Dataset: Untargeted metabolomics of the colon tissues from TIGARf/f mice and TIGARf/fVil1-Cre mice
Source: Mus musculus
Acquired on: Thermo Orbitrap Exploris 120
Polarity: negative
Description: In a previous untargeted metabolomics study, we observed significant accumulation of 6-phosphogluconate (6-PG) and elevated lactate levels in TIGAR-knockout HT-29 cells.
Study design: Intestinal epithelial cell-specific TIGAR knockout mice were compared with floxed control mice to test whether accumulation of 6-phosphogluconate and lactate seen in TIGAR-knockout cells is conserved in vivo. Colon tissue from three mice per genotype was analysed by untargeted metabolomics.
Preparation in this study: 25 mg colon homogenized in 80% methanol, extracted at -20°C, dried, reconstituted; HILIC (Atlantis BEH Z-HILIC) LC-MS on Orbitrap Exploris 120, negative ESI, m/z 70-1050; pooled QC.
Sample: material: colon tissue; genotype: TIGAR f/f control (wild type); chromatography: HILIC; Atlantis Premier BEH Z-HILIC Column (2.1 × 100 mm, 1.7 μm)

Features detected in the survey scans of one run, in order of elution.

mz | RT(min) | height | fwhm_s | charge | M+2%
524.8542 | 3.74 | 4.9e5 | 5 | - | -
330.8980 | 3.74 | 4.9e5 | 6 | - | -
328.9006 | 3.74 | 1.1e6 | 5 | - | -
187.0014 | 3.74 | 7.3e5 | 6 | - | -
622.8313 | 3.74 | 4.3e5 | 6 | - | -
433.9062 | 3.75 | 3.4e5 | 5 | - | -
1039.7852 | 3.75 | 1.2e6 | 2 | - | -
426.8771 | 3.75 | 7.4e5 | 5 | - | -
93.6484 | 3.75 | 6.4e5 | 3 | - | -
382.9550 | 3.75 | 3.5e5 | 5 | - | -
480.9322 | 3.75 | 3.4e5 | 5 | - | -
203.0866 | 3.76 | 2.3e6 | 5 | - | -
944.8032 | 3.76 | 1.4e6 | 4 | 1 | -
203.0822 | 3.76 | 7.5e5 | 5 | - | -
338.9285 | 3.76 | 7.2e5 | 5 | - | -
748.8488 | 3.76 | 3.1e6 | 4 | 1 | 13
846.8261 | 3.76 | 2.6e6 | 4 | 1 | -
71.8755 | 3.76 | 2.4e6 | 4 | - | -
82.7619 | 3.76 | 1.3e6 | 4 | - | -
142.9752 | 3.76 | 9.1e5 | 5 | - | -
139.9756 | 3.76 | 7.6e5 | 5 | - | -
82.9840 | 3.76 | 7.0e5 | 4 | - | -
730.8772 | 3.76 | 5.8e5 | 10 | - | -
727.8375 | 3.76 | 3.7e5 | 2 | - | -
93.8704 | 3.76 | 3.4e5 | 4 | - | -
650.8715 | 3.77 | 3.3e6 | 4 | 1 | 13
1038.7831 | 3.77 | 2.9e6 | 3 | - | -
1040.7817 | 3.77 | 2.4e6 | 4 | 1 | 29
552.8942 | 3.77 | 2.1e6 | 4 | 1 | -
356.9405 | 3.77 | 1.5e6 | 5 | 1 | -
201.0710 | 3.77 | 1.1e6 | 5 | 1 | -
72.0975 | 3.77 | 9.7e5 | 4 | - | -
980.7413 | 3.77 | 7.4e5 | 7 | - | -
436.9059 | 3.77 | 5.8e5 | 4 | - | -
720.8085 | 3.77 | 4.7e5 | 4 | - | -
730.8374 | 3.77 | 4.6e5 | 2 | - | -
632.8601 | 3.77 | 3.9e5 | 6 | - | -
255.9712 | 3.77 | 2.6e6 | 5 | - | -
884.7631 | 3.77 | 6.4e5 | 7 | - | -
335.9296 | 3.77 | 4.1e5 | 4 | - | -
